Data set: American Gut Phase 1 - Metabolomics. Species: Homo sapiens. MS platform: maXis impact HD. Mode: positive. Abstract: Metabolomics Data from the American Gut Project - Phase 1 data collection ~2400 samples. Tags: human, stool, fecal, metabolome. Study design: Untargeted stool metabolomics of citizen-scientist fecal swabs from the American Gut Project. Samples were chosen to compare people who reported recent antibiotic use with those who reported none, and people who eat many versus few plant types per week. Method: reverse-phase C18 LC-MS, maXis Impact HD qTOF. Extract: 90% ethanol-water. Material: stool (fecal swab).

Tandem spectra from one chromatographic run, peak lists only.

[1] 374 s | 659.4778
| m/z | Abund |
| :-: | :-: |
| 89.0591 | 60 |
| 133.0856 | 72 |
| 177.1110 | 34 |
| 227.1998 | 999 |
| 228.2036 | 162 |
| 463.2529 | 22 |
| 641.4476 | 138 |
| 642.4513 | 49 |
| 659.4772 | 211 |

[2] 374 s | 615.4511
| m/z | Abund |
| :-: | :-: |
| 89.0594 | 53 |
| 133.0856 | 64 |
| 177.1118 | 27 |
| 227.1998 | 999 |
| 228.2031 | 169 |
| 597.4210 | 106 |
| 598.4263 | 38 |
| 615.4514 | 112 |

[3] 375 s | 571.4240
| m/z | Abund |
| :-: | :-: |
| 89.0597 | 45 |
| 133.0857 | 47 |
| 177.1113 | 29 |
| 227.1999 | 999 |
| 228.2031 | 148 |
| 553.3951 | 134 |
| 554.3964 | 43 |
| 571.4231 | 73 |

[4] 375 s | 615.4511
| m/z | Abund |
| :-: | :-: |
| 89.0596 | 45 |
| 133.0853 | 53 |
| 177.1109 | 30 |
| 227.1999 | 999 |
| 228.2032 | 169 |
| 553.3947 | 24 |
| 597.4216 | 153 |
| 598.4244 | 53 |
| 615.4504 | 160 |

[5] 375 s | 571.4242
| m/z | Abund |
| :-: | :-: |
| 89.0595 | 46 |
| 133.0854 | 42 |
| 177.1118 | 24 |
| 227.1998 | 999 |
| 228.2033 | 169 |
| 553.3944 | 143 |
| 554.3978 | 39 |
| 571.4241 | 79 |

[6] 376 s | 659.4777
| m/z | Abund |
| :-: | :-: |
| 89.0598 | 52 |
| 133.0851 | 63 |
| 177.1110 | 23 |
| 227.1998 | 999 |
| 228.2035 | 178 |
| 463.2499 | 23 |
| 597.4230 | 41 |
| 641.4460 | 82 |
| 642.4527 | 24 |
| 659.4783 | 112 |

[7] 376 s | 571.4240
| m/z | Abund |
| :-: | :-: |
| 89.0596 | 40 |
| 133.0850 | 36 |
| 227.1998 | 999 |
| 228.2031 | 158 |
| 553.3949 | 149 |
| 554.3973 | 39 |
| 571.4240 | 77 |

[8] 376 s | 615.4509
| m/z | Abund |
| :-: | :-: |
| 89.0595 | 44 |
| 133.0852 | 64 |
| 177.1112 | 29 |
| 227.1997 | 999 |
| 228.2029 | 169 |
| 553.3942 | 39 |
| 597.4210 | 122 |
| 598.4222 | 36 |
| 615.4476 | 141 |

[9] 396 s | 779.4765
| m/z | Abund |
| :-: | :-: |
| 87.0448 | 15 |
| 133.0855 | 20 |
| 227.2002 | 79 |
| 228.2030 | 36 |
| 229.2005 | 11 |
| 321.2392 | 27 |
| 325.2727 | 29 |
| 723.3885 | 24 |
| 733.4803 | 12 |
| 775.4988 | 46 |
| 776.4939 | 28 |
| 776.5292 | 25 |
| 777.4979 | 65 |
| 779.4764 | 999 |

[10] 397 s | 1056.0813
| m/z | Abund |
| :-: | :-: |
| 197.1637 | 477 |
| 247.1468 | 822 |
| 272.1047 | 999 |
| 385.1883 | 419 |
| 403.1964 | 934 |
| 454.2119 | 899 |
| 496.2616 | 496 |
| 678.3696 | 589 |
| 860.4479 | 377 |
| 922.5469 | 603 |
| 923.5439 | 387 |
| 1053.5020 | 690 |
| 1054.5117 | 560 |
| 1056.0747 | 844 |

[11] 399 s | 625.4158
| m/z | Abund |
| :-: | :-: |
| 227.2000 | 421 |
| 228.2034 | 75 |
| 245.9361 | 31 |
| 247.9318 | 36 |
| 269.9364 | 34 |
| 325.2721 | 31 |
| 331.9526 | 33 |
| 393.9727 | 38 |
| 413.9755 | 35 |
| 477.9872 | 46 |
| 540.0098 | 107 |
| 558.0173 | 33 |
| 622.0297 | 999 |
| 623.0301 | 267 |

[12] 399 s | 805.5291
| m/z | Abund |
| :-: | :-: |
| 95.0854 | 17 |
| 133.0841 | 24 |
| 307.2607 | 29 |
| 308.2702 | 16 |
| 309.2581 | 22 |
| 326.2743 | 18 |
| 507.2758 | 25 |
| 729.4044 | 26 |
| 749.4035 | 23 |
| 801.5771 | 22 |
| 802.5494 | 23 |
| 803.5181 | 21 |
| 804.0168 | 24 |
| 805.5303 | 999 |

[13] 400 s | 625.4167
| m/z | Abund |
| :-: | :-: |
| 227.1998 | 555 |
| 228.2043 | 86 |
| 243.9422 | 35 |
| 245.9358 | 71 |
| 289.9417 | 34 |
| 331.9514 | 45 |
| 393.9682 | 37 |
| 413.9758 | 34 |
| 475.9912 | 35 |
| 477.9838 | 36 |
| 540.0054 | 75 |
| 558.0143 | 38 |
| 622.0284 | 999 |
| 623.0325 | 315 |

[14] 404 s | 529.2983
| m/z | Abund |
| :-: | :-: |
| 89.0602 | 38 |
| 133.0854 | 48 |
| 177.1131 | 20 |
| 227.2043 | 18 |
| 255.2306 | 493 |
| 256.2350 | 107 |
| 275.1133 | 30 |
| 303.1035 | 20 |
| 457.2786 | 116 |
| 458.2796 | 30 |
| 522.3431 | 24 |
| 522.8423 | 21 |
| 526.3606 | 20 |
| 529.2985 | 999 |

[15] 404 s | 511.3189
| m/z | Abund |
| :-: | :-: |
| 89.0590 | 216 |
| 133.0843 | 173 |
| 177.1094 | 92 |
| 188.1022 | 27 |
| 211.2048 | 31 |
| 221.1398 | 28 |
| 227.2003 | 973 |
| 228.2037 | 121 |
| 255.2313 | 999 |
| 256.2358 | 173 |
| 257.2437 | 34 |
| 465.3434 | 37 |
| 508.8397 | 29 |
| 511.3177 | 800 |

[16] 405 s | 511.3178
| m/z | Abund |
| :-: | :-: |
| 89.0594 | 75 |
| 133.0847 | 50 |
| 177.1087 | 29 |
| 227.1994 | 999 |
| 228.2026 | 140 |
| 255.2310 | 448 |
| 256.2346 | 78 |
| 500.3197 | 21 |
| 511.3168 | 474 |

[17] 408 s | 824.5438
| m/z | Abund |
| :-: | :-: |
| 255.2311 | 23 |
| 256.2337 | 22 |
| 595.3318 | 24 |
| 820.5928 | 18 |
| 824.5441 | 999 |

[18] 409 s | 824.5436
| m/z | Abund |
| :-: | :-: |
| 255.2310 | 25 |
| 256.2360 | 22 |
| 595.3318 | 23 |
| 820.5908 | 19 |
| 824.5446 | 999 |

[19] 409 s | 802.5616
| m/z | Abund |
| :-: | :-: |
| 89.0596 | 52 |
| 133.0852 | 85 |
| 177.1114 | 35 |
| 255.2310 | 999 |
| 256.2344 | 168 |
| 387.3096 | 21 |
| 802.5602 | 53 |

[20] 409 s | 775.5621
| m/z | Abund |
| :-: | :-: |
| 89.0594 | 57 |
| 133.0849 | 74 |
| 177.1105 | 27 |
| 255.2312 | 999 |
| 256.2344 | 193 |
| 257.2380 | 22 |
| 551.3032 | 20 |
| 757.5307 | 81 |
| 758.5369 | 27 |
| 775.5622 | 310 |

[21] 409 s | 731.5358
| m/z | Abund |
| :-: | :-: |
| 89.0594 | 50 |
| 133.0854 | 59 |
| 255.2311 | 999 |
| 256.2346 | 187 |
| 257.2375 | 22 |
| 713.5065 | 56 |
| 731.5343 | 147 |

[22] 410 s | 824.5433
| m/z | Abund |
| :-: | :-: |
| 255.2317 | 38 |
| 256.2357 | 28 |
| 595.3284 | 25 |
| 820.5869 | 18 |
| 824.5441 | 999 |

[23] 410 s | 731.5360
| m/z | Abund |
| :-: | :-: |
| 89.0598 | 53 |
| 133.0855 | 58 |
| 177.1110 | 26 |
| 255.2314 | 999 |
| 256.2346 | 168 |
| 507.2778 | 26 |
| 713.5057 | 99 |
| 714.5108 | 38 |
| 731.5360 | 277 |

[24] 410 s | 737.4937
| m/z | Abund |
| :-: | :-: |
| 735.4882 | 999 |
| 737.4948 | 103 |

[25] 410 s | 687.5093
| m/z | Abund |
| :-: | :-: |
| 89.0595 | 40 |
| 133.0852 | 49 |
| 255.2311 | 999 |
| 256.2347 | 177 |
| 463.2515 | 24 |
| 669.4800 | 77 |
| 670.4840 | 32 |
| 687.5101 | 145 |

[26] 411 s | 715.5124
| m/z | Abund |
| :-: | :-: |
| 89.0594 | 54 |
| 133.0855 | 64 |
| 177.1115 | 32 |
| 255.2312 | 999 |
| 256.2345 | 183 |
| 713.5056 | 104 |

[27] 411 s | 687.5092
| m/z | Abund |
| :-: | :-: |
| 89.0594 | 42 |
| 133.0855 | 59 |
| 177.1111 | 21 |
| 255.2312 | 999 |
| 256.2345 | 165 |
| 463.2509 | 22 |
| 669.4791 | 122 |
| 670.4839 | 39 |
| 687.5089 | 222 |

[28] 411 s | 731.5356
| m/z | Abund |
| :-: | :-: |
| 89.0599 | 50 |
| 133.0854 | 59 |
| 177.1122 | 28 |
| 255.2312 | 999 |
| 256.2346 | 183 |
| 507.2781 | 26 |
| 713.5068 | 60 |
| 714.5085 | 22 |
| 731.5356 | 163 |

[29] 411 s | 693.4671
| m/z | Abund |
| :-: | :-: |
| 691.4612 | 999 |
| 693.4674 | 101 |

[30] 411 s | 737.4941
| m/z | Abund |
| :-: | :-: |
| 735.4880 | 999 |
| 737.4935 | 105 |

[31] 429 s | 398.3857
| m/z | Abund |
| :-: | :-: |
| 85.0285 | 954 |
| 111.0790 | 500 |
| 111.1157 | 424 |
| 121.0612 | 439 |
| 121.0996 | 424 |
| 122.1036 | 439 |
| 149.1303 | 530 |
| 151.0802 | 485 |
| 173.1353 | 500 |
| 175.1504 | 439 |
| 217.1684 | 409 |
| 262.2607 | 409 |
| 382.3786 | 454 |
| 398.3858 | 999 |

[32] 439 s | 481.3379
| m/z | Abund |
| :-: | :-: |
| 89.0589 | 258 |
| 102.0685 | 37 |
| 124.0826 | 33 |
| 133.0848 | 223 |
| 175.0948 | 26 |
| 177.1116 | 123 |
| 219.1265 | 22 |
| 221.1358 | 35 |
| 239.2335 | 20 |
| 283.2621 | 999 |
| 284.2669 | 207 |
| 479.3316 | 123 |

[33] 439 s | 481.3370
| m/z | Abund |
| :-: | :-: |
| 87.0438 | 39 |
| 89.0596 | 169 |
| 102.0671 | 22 |
| 131.0671 | 20 |
| 133.0848 | 191 |
| 155.0959 | 23 |
| 177.1132 | 109 |
| 199.1255 | 47 |
| 221.1401 | 22 |
| 239.2366 | 34 |
| 283.2621 | 999 |
| 284.2658 | 188 |

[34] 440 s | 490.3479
| m/z | Abund |
| :-: | :-: |
| 85.0993 | 23 |
| 89.0596 | 62 |
| 133.0864 | 59 |
| 144.0772 | 34 |
| 177.1158 | 36 |
| 221.1372 | 24 |
| 239.2352 | 49 |
| 255.2321 | 40 |
| 283.2626 | 999 |
| 284.2665 | 180 |
| 373.2181 | 21 |
| 377.2142 | 26 |
| 488.2991 | 61 |
| 488.7940 | 35 |

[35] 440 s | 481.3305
| m/z | Abund |
| :-: | :-: |
| 87.0440 | 33 |
| 89.0601 | 198 |
| 133.0847 | 183 |
| 177.1119 | 135 |
| 221.1377 | 33 |
| 283.2621 | 999 |
| 284.2666 | 265 |
| 479.3348 | 20 |

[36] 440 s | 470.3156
| m/z | Abund |
| :-: | :-: |
| 81.0697 | 36 |
| 89.0576 | 43 |
| 95.0859 | 80 |
| 123.1143 | 33 |
| 133.0881 | 21 |
| 144.0764 | 42 |
| 177.1084 | 32 |
| 188.0971 | 38 |
| 232.1320 | 29 |
| 239.2371 | 71 |
| 283.2622 | 999 |
| 284.2665 | 190 |
| 421.2353 | 31 |
| 423.3665 | 28 |

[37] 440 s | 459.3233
| m/z | Abund |
| :-: | :-: |
| 81.0693 | 42 |
| 85.1001 | 27 |
| 87.0443 | 36 |
| 89.0591 | 267 |
| 109.1007 | 39 |
| 133.0863 | 177 |
| 155.0998 | 37 |
| 177.1115 | 139 |
| 199.1269 | 24 |
| 221.1379 | 73 |
| 239.2363 | 36 |
| 283.2621 | 999 |
| 284.2666 | 193 |
| 457.3438 | 29 |

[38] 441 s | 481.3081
| m/z | Abund |
| :-: | :-: |
| 89.0594 | 158 |
| 131.0702 | 23 |
| 133.0850 | 195 |
| 177.1112 | 97 |
| 221.1381 | 31 |
| 239.2375 | 24 |
| 283.2623 | 866 |
| 284.2661 | 230 |
| 285.2690 | 26 |
| 479.3351 | 21 |
| 481.3065 | 999 |

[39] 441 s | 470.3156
| m/z | Abund |
| :-: | :-: |
| 81.0682 | 54 |
| 85.1001 | 48 |
| 89.0588 | 102 |
| 95.0856 | 37 |
| 133.0865 | 62 |
| 153.1218 | 23 |
| 166.0874 | 82 |
| 188.1017 | 36 |
| 239.2359 | 54 |
| 283.2625 | 999 |
| 284.2643 | 262 |
| 285.2689 | 26 |
| 423.3591 | 66 |
| 470.3185 | 104 |

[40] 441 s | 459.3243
| m/z | Abund |
| :-: | :-: |
| 80.0558 | 20 |
| 87.0437 | 23 |
| 89.0597 | 154 |
| 95.0866 | 49 |
| 133.0854 | 247 |
| 155.0979 | 21 |
| 175.0970 | 35 |
| 177.1120 | 143 |
| 221.1383 | 69 |
| 239.2383 | 41 |
| 265.1634 | 30 |
| 283.2616 | 999 |
| 284.2673 | 224 |

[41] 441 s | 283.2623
| m/z | Abund |
| :-: | :-: |
| 83.0508 | 60 |
| 83.0868 | 44 |
| 85.0295 | 50 |
| 121.0928 | 78 |
| 123.1147 | 50 |
| 135.1123 | 39 |
| 168.0912 | 44 |
| 189.1602 | 39 |
| 196.1717 | 44 |
| 199.1674 | 67 |
| 215.1853 | 59 |
| 242.2852 | 73 |
| 263.2394 | 103 |
| 283.2589 | 999 |

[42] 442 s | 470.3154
| m/z | Abund |
| :-: | :-: |
| 89.0572 | 45 |
| 95.0874 | 26 |
| 123.1164 | 30 |
| 133.0840 | 50 |
| 166.0894 | 33 |
| 177.1091 | 43 |
| 188.1034 | 54 |
| 201.1627 | 25 |
| 221.1374 | 27 |
| 239.2339 | 127 |
| 283.2623 | 999 |
| 284.2664 | 242 |
| 285.2714 | 25 |
| 423.3605 | 39 |

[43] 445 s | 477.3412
| m/z | Abund |
| :-: | :-: |
| 157.1278 | 62 |
| 177.1174 | 113 |
| 183.1515 | 72 |
| 227.1980 | 154 |
| 255.1879 | 60 |
| 255.2307 | 999 |
| 256.2361 | 335 |
| 283.2631 | 245 |
| 302.1391 | 62 |
| 306.2845 | 66 |
| 322.3081 | 76 |
| 323.3231 | 64 |
| 415.3281 | 60 |
| 475.3841 | 62 |

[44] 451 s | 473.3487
| m/z | Abund |
| :-: | :-: |
| 87.0465 | 40 |
| 97.0959 | 29 |
| 161.1280 | 31 |
| 165.1709 | 37 |
| 194.1955 | 28 |
| 219.1162 | 35 |
| 241.2503 | 30 |
| 283.2613 | 999 |
| 284.2701 | 198 |
| 285.2733 | 56 |
| 309.2794 | 30 |
| 470.3156 | 69 |
| 471.3205 | 161 |
| 473.3465 | 303 |

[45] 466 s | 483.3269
| m/z | Abund |
| :-: | :-: |
| 95.0825 | 26 |
| 133.1012 | 27 |
| 135.1167 | 54 |
| 139.1125 | 28 |
| 185.1283 | 31 |
| 200.0157 | 31 |
| 233.2388 | 31 |
| 276.9563 | 44 |
| 313.2720 | 34 |
| 363.3212 | 32 |
| 391.8393 | 28 |
| 480.3315 | 42 |
| 480.5493 | 40 |
| 481.3501 | 999 |

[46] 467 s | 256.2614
| m/z | Abund |
| :-: | :-: |
| 149.1160 | 84 |
| 195.1210 | 118 |
| 256.2648 | 999 |

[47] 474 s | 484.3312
| m/z | Abund |
| :-: | :-: |
| 81.0686 | 32 |
| 85.0994 | 33 |
| 89.0578 | 72 |
| 97.0993 | 41 |
| 133.0854 | 41 |
| 137.1371 | 29 |
| 144.0762 | 27 |
| 166.0871 | 64 |
| 188.0993 | 28 |
| 267.2666 | 84 |
| 311.2939 | 999 |
| 312.2971 | 225 |
| 313.2702 | 32 |
| 313.3028 | 27 |

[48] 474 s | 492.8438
| m/z | Abund |
| :-: | :-: |
| 85.1017 | 24 |
| 87.0443 | 25 |
| 89.0597 | 174 |
| 109.1006 | 23 |
| 133.0854 | 233 |
| 177.1112 | 102 |
| 221.1359 | 23 |
| 283.1761 | 23 |
| 311.2935 | 999 |
| 312.2971 | 210 |
| 313.2964 | 27 |

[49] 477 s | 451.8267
| m/z | Abund |
| :-: | :-: |
| 80.0539 | 65 |
| 89.0594 | 220 |
| 93.0719 | 56 |
| 113.1348 | 56 |
| 124.0819 | 56 |
| 133.0834 | 253 |
| 156.0993 | 58 |
| 177.1122 | 267 |
| 183.1819 | 70 |
| 309.1920 | 95 |
| 311.2928 | 999 |
| 311.3720 | 72 |
| 312.2979 | 353 |
| 371.2296 | 62 |

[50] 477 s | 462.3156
| m/z | Abund |
| :-: | :-: |
| 87.0445 | 35 |
| 89.1037 | 27 |
| 125.0920 | 23 |
| 133.0853 | 28 |
| 165.1276 | 24 |
| 191.1056 | 38 |
| 240.1732 | 34 |
| 282.7620 | 38 |
| 283.2143 | 28 |
| 283.2630 | 999 |
| 284.2668 | 264 |
| 285.2660 | 29 |
| 311.2911 | 168 |
| 312.2942 | 56 |

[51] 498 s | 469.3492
| m/z | Abund |
| :-: | :-: |
| 83.0836 | 60 |
| 97.1014 | 58 |
| 123.1129 | 66 |
| 125.1270 | 54 |
| 147.1126 | 119 |
| 175.0964 | 54 |
| 283.0686 | 54 |
| 349.3390 | 78 |
| 349.3651 | 56 |
| 351.3231 | 72 |
| 361.1621 | 51 |
| 412.3902 | 58 |
| 466.5400 | 78 |
| 469.3463 | 999 |

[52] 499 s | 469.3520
| m/z | Abund |
| :-: | :-: |
| 95.0906 | 139 |
| 123.1141 | 139 |
| 165.1527 | 85 |
| 179.1749 | 80 |
| 185.0497 | 94 |
| 221.2302 | 85 |
| 233.1882 | 88 |
| 304.7102 | 124 |
| 305.1292 | 109 |
| 411.2945 | 94 |
| 450.3894 | 82 |
| 466.4968 | 91 |
| 467.5442 | 136 |
| 469.3470 | 999 |

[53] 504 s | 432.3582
| m/z | Abund |
| :-: | :-: |
| 81.0718 | 56 |
| 98.9837 | 310 |
| 109.0975 | 52 |
| 110.0668 | 45 |
| 151.0744 | 134 |
| 164.0839 | 78 |
| 188.0777 | 47 |
| 189.0939 | 53 |
| 191.1059 | 999 |
| 192.1090 | 49 |
| 217.1239 | 59 |
| 414.3434 | 54 |
| 430.3766 | 92 |
| 432.3591 | 561 |

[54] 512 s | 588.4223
| m/z | Abund |
| :-: | :-: |
| 89.0579 | 59 |
| 95.0836 | 115 |
| 115.1117 | 73 |
| 117.0911 | 68 |
| 123.1116 | 56 |
| 133.0857 | 82 |
| 183.1777 | 52 |
| 227.1994 | 939 |
| 228.2054 | 186 |
| 255.2313 | 75 |
| 311.2920 | 62 |
| 345.3441 | 75 |
| 585.4338 | 999 |
| 586.4353 | 438 |

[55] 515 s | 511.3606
| m/z | Abund |
| :-: | :-: |
| 87.0397 | 125 |
| 89.0582 | 104 |
| 117.0896 | 137 |
| 157.1025 | 75 |
| 162.1321 | 63 |
| 215.1054 | 65 |
| 227.2061 | 84 |
| 229.2226 | 84 |
| 256.2632 | 111 |
| 347.3351 | 70 |
| 508.5538 | 559 |
| 509.3881 | 94 |
| 509.5488 | 416 |
| 511.3585 | 999 |

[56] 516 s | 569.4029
| m/z | Abund |
| :-: | :-: |
| 87.0463 | 30 |
| 115.0736 | 36 |
| 133.0867 | 44 |
| 199.1678 | 61 |
| 227.2008 | 431 |
| 228.1998 | 52 |
| 255.2285 | 59 |
| 309.2780 | 117 |
| 566.3746 | 292 |
| 566.5563 | 35 |
| 566.8760 | 224 |
| 567.3741 | 205 |
| 567.8794 | 39 |
| 569.4055 | 999 |

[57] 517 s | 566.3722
| m/z | Abund |
| :-: | :-: |
| 117.0926 | 55 |
| 171.1377 | 85 |
| 183.1763 | 35 |
| 199.1739 | 77 |
| 227.2004 | 378 |
| 255.2341 | 83 |
| 282.2768 | 90 |
| 283.1785 | 34 |
| 283.2701 | 64 |
| 284.2627 | 43 |
| 310.3056 | 106 |
| 311.2961 | 49 |
| 563.3782 | 50 |
| 566.3738 | 999 |

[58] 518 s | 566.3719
| m/z | Abund |
| :-: | :-: |
| 117.0552 | 70 |
| 163.1464 | 50 |
| 227.2012 | 313 |
| 228.2036 | 86 |
| 264.2042 | 64 |
| 282.2807 | 200 |
| 283.2623 | 62 |
| 300.2824 | 53 |
| 310.3186 | 88 |
| 327.3326 | 67 |
| 410.2901 | 54 |
| 563.9018 | 104 |
| 564.3731 | 53 |
| 566.3740 | 999 |

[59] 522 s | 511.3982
| m/z | Abund |
| :-: | :-: |
| 81.0678 | 32 |
| 98.9835 | 39 |
| 133.0886 | 47 |
| 183.1764 | 44 |
| 227.1987 | 417 |
| 228.2000 | 44 |
| 264.2651 | 28 |
| 283.1677 | 27 |
| 293.7025 | 35 |
| 467.3806 | 29 |
| 496.1370 | 32 |
| 508.5521 | 282 |
| 509.5441 | 132 |
| 511.3997 | 999 |

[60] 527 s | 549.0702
| m/z | Abund |
| :-: | :-: |
| 117.0895 | 822 |
| 146.1112 | 128 |
| 171.1384 | 111 |
| 175.1340 | 999 |
| 176.1382 | 194 |
| 227.1964 | 102 |
| 233.1772 | 250 |
| 251.2004 | 78 |
| 255.2325 | 340 |
| 256.2377 | 95 |
| 291.2131 | 100 |
| 295.1418 | 85 |
| 310.3029 | 82 |
| 311.2971 | 102 |

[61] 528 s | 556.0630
| m/z | Abund |
| :-: | :-: |
| 81.0319 | 42 |
| 115.0737 | 55 |
| 117.0908 | 179 |
| 175.1327 | 160 |
| 186.1226 | 123 |
| 215.1464 | 63 |
| 227.2006 | 161 |
| 233.1713 | 47 |
| 234.1776 | 40 |
| 264.2714 | 39 |
| 273.1666 | 51 |
| 291.1965 | 55 |
| 553.4072 | 999 |
| 554.4122 | 487 |

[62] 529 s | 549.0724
| m/z | Abund |
| :-: | :-: |
| 87.0455 | 137 |
| 88.0488 | 79 |
| 99.0797 | 122 |
| 115.0752 | 223 |
| 117.0894 | 999 |
| 137.1033 | 83 |
| 143.1085 | 88 |
| 146.1101 | 286 |
| 175.1315 | 695 |
| 176.1323 | 98 |
| 227.2030 | 194 |
| 233.1725 | 528 |
| 311.2956 | 185 |
| 481.2464 | 91 |

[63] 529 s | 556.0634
| m/z | Abund |
| :-: | :-: |
| 81.0327 | 202 |
| 87.0434 | 150 |
| 99.0791 | 223 |
| 101.0945 | 132 |
| 117.0909 | 999 |
| 175.1305 | 446 |
| 186.1236 | 467 |
| 227.1960 | 252 |
| 233.1766 | 413 |
| 264.2695 | 244 |
| 536.5008 | 166 |
| 553.4096 | 322 |
| 553.5264 | 135 |
| 554.4033 | 195 |

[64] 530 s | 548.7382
| m/z | Abund |
| :-: | :-: |
| 101.0948 | 90 |
| 117.0716 | 121 |
| 117.0905 | 791 |
| 118.0931 | 133 |
| 137.1049 | 105 |
| 146.1133 | 208 |
| 157.1212 | 104 |
| 175.1315 | 999 |
| 204.1517 | 79 |
| 227.2050 | 65 |
| 233.1750 | 280 |
| 291.2177 | 73 |
| 311.2985 | 86 |
| 349.2475 | 65 |

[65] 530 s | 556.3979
| m/z | Abund |
| :-: | :-: |
| 81.0308 | 319 |
| 99.0793 | 205 |
| 117.0884 | 999 |
| 124.0879 | 205 |
| 146.1106 | 246 |
| 159.1180 | 187 |
| 175.1302 | 683 |
| 186.1255 | 468 |
| 204.1539 | 198 |
| 215.1447 | 160 |
| 227.1994 | 319 |
| 233.1775 | 191 |
| 553.4055 | 326 |
| 554.4255 | 236 |

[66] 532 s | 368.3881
| m/z | Abund |
| :-: | :-: |
| 81.0691 | 52 |
| 110.1028 | 90 |
| 136.1186 | 36 |
| 138.0497 | 66 |
| 172.1676 | 64 |
| 173.1754 | 46 |
| 203.8669 | 40 |
| 219.2100 | 44 |
| 243.1751 | 70 |
| 245.2241 | 38 |
| 249.1836 | 62 |
| 285.2531 | 34 |
| 355.3150 | 36 |
| 368.3913 | 999 |

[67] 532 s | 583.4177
| m/z | Abund |
| :-: | :-: |
| 89.0609 | 98 |
| 101.0607 | 202 |
| 117.0899 | 165 |
| 143.0296 | 101 |
| 224.2334 | 98 |
| 268.2618 | 113 |
| 291.2067 | 116 |
| 300.3174 | 107 |
| 310.2862 | 107 |
| 371.2527 | 104 |
| 563.5090 | 104 |
| 580.5129 | 162 |
| 581.4205 | 147 |
| 583.4174 | 999 |

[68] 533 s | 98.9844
| m/z | Abund |
| :-: | :-: |
| 80.9718 | 120 |
| 98.9837 | 999 |

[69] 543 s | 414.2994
| m/z | Abund |
| :-: | :-: |
| 76.0411 | 223 |
| 121.0985 | 103 |
| 135.1202 | 120 |
| 147.1165 | 147 |
| 151.0726 | 147 |
| 161.1308 | 136 |
| 202.1641 | 153 |
| 215.1808 | 164 |
| 305.3464 | 131 |
| 321.2549 | 122 |
| 339.2664 | 206 |
| 395.3646 | 114 |
| 412.3725 | 164 |
| 414.3007 | 999 |

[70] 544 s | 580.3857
| m/z | Abund |
| :-: | :-: |
| 81.0303 | 426 |
| 111.1165 | 284 |
| 117.0927 | 715 |
| 205.1985 | 339 |
| 215.1446 | 487 |
| 227.2002 | 999 |
| 244.1738 | 296 |
| 282.2819 | 284 |
| 313.1967 | 290 |
| 324.2884 | 302 |
| 559.4738 | 345 |
| 561.4964 | 456 |
| 562.4978 | 376 |
| 578.3859 | 284 |

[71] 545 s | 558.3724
| m/z | Abund |
| :-: | :-: |
| 87.0420 | 478 |
| 95.0842 | 340 |
| 171.1149 | 420 |
| 224.1234 | 326 |
| 227.2057 | 782 |
| 255.2296 | 767 |
| 262.2539 | 384 |
| 311.2996 | 355 |
| 377.3392 | 376 |
| 391.2040 | 427 |
| 503.3378 | 384 |
| 515.3181 | 500 |
| 556.4003 | 326 |
| 558.3690 | 999 |

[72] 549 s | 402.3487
| m/z | Abund |
| :-: | :-: |
| 122.0699 | 51 |
| 123.0437 | 79 |
| 136.0513 | 104 |
| 137.0579 | 266 |
| 138.0647 | 187 |
| 150.0666 | 120 |
| 151.0749 | 42 |
| 162.0469 | 39 |
| 163.0766 | 59 |
| 177.0946 | 101 |
| 191.1052 | 50 |
| 265.0995 | 41 |
| 386.7009 | 41 |
| 402.3479 | 999 |

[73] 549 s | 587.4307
| m/z | Abund |
| :-: | :-: |
| 87.0452 | 209 |
| 99.0799 | 114 |
| 101.0952 | 131 |
| 115.0794 | 160 |
| 117.0893 | 943 |
| 175.1324 | 999 |
| 176.1404 | 192 |
| 204.1543 | 163 |
| 233.1722 | 493 |
| 234.1822 | 105 |
| 291.2142 | 197 |
| 584.4510 | 282 |
| 584.5388 | 156 |
| 585.4452 | 105 |

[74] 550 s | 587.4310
| m/z | Abund |
| :-: | :-: |
| 87.0431 | 212 |
| 99.0830 | 127 |
| 117.0911 | 999 |
| 146.1154 | 77 |
| 175.1338 | 503 |
| 176.1328 | 61 |
| 204.1559 | 82 |
| 233.1738 | 335 |
| 291.2092 | 78 |
| 309.2270 | 64 |
| 425.2999 | 63 |
| 558.0148 | 100 |
| 584.4563 | 356 |
| 585.4654 | 220 |

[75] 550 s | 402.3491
| m/z | Abund |
| :-: | :-: |
| 121.0647 | 18 |
| 123.0430 | 10 |
| 136.0518 | 72 |
| 137.0588 | 278 |
| 138.0654 | 102 |
| 149.0604 | 30 |
| 149.0947 | 12 |
| 150.0694 | 30 |
| 151.0736 | 18 |
| 163.0739 | 22 |
| 177.0910 | 231 |
| 178.0928 | 34 |
| 191.1069 | 26 |
| 402.3483 | 999 |

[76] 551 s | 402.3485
| m/z | Abund |
| :-: | :-: |
| 121.0646 | 26 |
| 135.0802 | 30 |
| 136.0515 | 101 |
| 137.0596 | 436 |
| 138.0654 | 203 |
| 149.0602 | 32 |
| 150.0672 | 18 |
| 159.0797 | 17 |
| 163.0762 | 66 |
| 177.0905 | 382 |
| 178.0948 | 29 |
| 191.1051 | 29 |
| 192.1135 | 18 |
| 402.3486 | 999 |

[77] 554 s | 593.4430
| m/z | Abund |
| :-: | :-: |
| 81.0299 | 253 |
| 99.0800 | 136 |
| 108.0838 | 131 |
| 115.0733 | 160 |
| 117.0895 | 762 |
| 157.1251 | 136 |
| 175.1314 | 999 |
| 186.1206 | 301 |
| 233.1741 | 485 |
| 244.1663 | 347 |
| 291.2160 | 203 |
| 390.2532 | 134 |
| 444.8517 | 196 |
| 591.3625 | 165 |

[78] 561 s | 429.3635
| m/z | Abund |
| :-: | :-: |
| 84.0897 | 341 |
| 135.0694 | 363 |
| 137.0952 | 511 |
| 163.1106 | 693 |
| 165.0909 | 999 |
| 167.0686 | 965 |
| 177.0907 | 976 |
| 189.0964 | 329 |
| 207.1008 | 341 |
| 219.1361 | 386 |
| 248.1707 | 318 |
| 387.3100 | 352 |
| 427.3045 | 749 |
| 427.3500 | 409 |

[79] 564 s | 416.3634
| m/z | Abund |
| :-: | :-: |
| 76.0390 | 61 |
| 123.0808 | 26 |
| 135.0828 | 25 |
| 150.0692 | 64 |
| 151.0742 | 595 |
| 152.0781 | 56 |
| 158.0830 | 24 |
| 164.0810 | 36 |
| 165.0890 | 33 |
| 177.0904 | 113 |
| 191.1076 | 166 |
| 205.1219 | 39 |
| 342.2942 | 29 |
| 416.3635 | 999 |

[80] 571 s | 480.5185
| m/z | Abund |
| :-: | :-: |
| 98.9846 | 119 |
| 99.0813 | 44 |
| 100.9658 | 38 |
| 116.1060 | 32 |
| 145.0832 | 43 |
| 171.1112 | 43 |
| 193.1969 | 44 |
| 214.2542 | 43 |
| 228.2249 | 42 |
| 256.2664 | 34 |
| 257.2677 | 54 |
| 437.3587 | 36 |
| 466.3932 | 42 |
| 480.5156 | 999 |

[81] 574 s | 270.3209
| m/z | Abund |
| :-: | :-: |
| 141.1671 | 615 |
| 177.0893 | 615 |
| 184.2114 | 717 |
| 268.2582 | 999 |
| 268.7659 | 410 |

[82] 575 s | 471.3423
| m/z | Abund |
| :-: | :-: |
| 85.1031 | 771 |
| 139.0733 | 942 |
| 209.1061 | 628 |
| 248.0698 | 485 |
| 303.0725 | 571 |
| 344.0127 | 657 |
| 368.3417 | 771 |
| 371.3447 | 999 |
| 399.3222 | 514 |
| 410.1303 | 485 |
| 453.8372 | 457 |
| 468.3018 | 999 |
| 469.4156 | 485 |

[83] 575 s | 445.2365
| m/z | Abund |
| :-: | :-: |
| 100.1181 | 70 |
| 111.1181 | 63 |
| 149.0190 | 68 |
| 149.1289 | 61 |
| 165.0718 | 55 |
| 289.2825 | 105 |
| 308.2693 | 57 |
| 342.3465 | 100 |
| 399.2341 | 144 |
| 409.3479 | 52 |
| 442.4031 | 70 |
| 443.2579 | 59 |
| 443.3254 | 260 |
| 445.2404 | 999 |

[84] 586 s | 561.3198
| m/z | Abund |
| :-: | :-: |
| 115.0526 | 47 |
| 124.0853 | 101 |
| 183.0637 | 47 |
| 197.1123 | 84 |
| 282.2761 | 103 |
| 399.2327 | 55 |
| 420.3876 | 53 |
| 435.3598 | 51 |
| 448.3490 | 65 |
| 516.3139 | 82 |
| 559.3815 | 999 |
| 559.4786 | 49 |
| 559.5194 | 49 |
| 561.3256 | 784 |

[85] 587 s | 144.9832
| m/z | Abund |
| :-: | :-: |
| 121.9652 | 999 |
| 123.9601 | 114 |
| 131.9620 | 132 |
| 144.9806 | 656 |

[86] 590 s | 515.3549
| m/z | Abund |
| :-: | :-: |
| 84.0448 | 72 |
| 184.1997 | 92 |
| 233.1361 | 45 |
| 267.1698 | 170 |
| 289.0949 | 95 |
| 327.1956 | 61 |
| 453.7562 | 75 |
| 469.3268 | 97 |
| 512.3292 | 89 |
| 513.3436 | 45 |
| 513.4554 | 56 |
| 515.3544 | 999 |

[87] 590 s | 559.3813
| m/z | Abund |
| :-: | :-: |
| 87.0427 | 285 |
| 261.2232 | 92 |
| 264.7171 | 89 |
| 267.2117 | 109 |
| 277.2162 | 89 |
| 279.2368 | 131 |
| 296.2914 | 75 |
| 301.1657 | 81 |
| 303.2310 | 81 |
| 363.2439 | 73 |
| 515.3205 | 123 |
| 556.3575 | 103 |
| 556.5359 | 114 |
| 559.3804 | 999 |

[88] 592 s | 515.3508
| m/z | Abund |
| :-: | :-: |
| 84.0448 | 76 |
| 98.9832 | 46 |
| 257.2732 | 60 |
| 281.2411 | 48 |
| 367.2249 | 39 |
| 411.2173 | 41 |
| 427.2600 | 74 |
| 428.2672 | 62 |
| 467.2006 | 39 |
| 473.4793 | 62 |
| 511.9824 | 51 |
| 512.4386 | 90 |
| 512.5715 | 41 |
| 515.3560 | 999 |

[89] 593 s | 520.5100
| m/z | Abund |
| :-: | :-: |
| 84.0447 | 101 |
| 87.0552 | 78 |
| 89.0560 | 67 |
| 98.9762 | 67 |
| 264.2693 | 999 |
| 265.2765 | 309 |
| 282.2802 | 109 |
| 283.2812 | 111 |
| 436.3673 | 88 |
| 479.3257 | 74 |
| 502.4944 | 116 |
| 517.3293 | 149 |
| 517.3787 | 82 |
| 518.3422 | 74 |

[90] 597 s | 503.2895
| m/z | Abund |
| :-: | :-: |
| 98.0431 | 813 |
| 191.0712 | 859 |
| 235.0854 | 465 |
| 249.0970 | 418 |
| 253.1909 | 766 |
| 271.1602 | 604 |
| 272.1694 | 859 |
| 353.2271 | 372 |
| 426.3311 | 744 |
| 457.2686 | 813 |
| 500.3744 | 720 |
| 501.1825 | 534 |
| 501.3416 | 883 |
| 501.3809 | 999 |

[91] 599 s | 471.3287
| m/z | Abund |
| :-: | :-: |
| 87.0450 | 99 |
| 159.1197 | 86 |
| 160.1139 | 96 |
| 251.0494 | 59 |
| 299.2440 | 68 |
| 305.1906 | 71 |
| 379.1314 | 130 |
| 422.3398 | 49 |
| 430.9679 | 83 |
| 468.4214 | 86 |
| 468.4686 | 68 |
| 469.2107 | 89 |
| 469.2744 | 65 |
| 471.3305 | 999 |
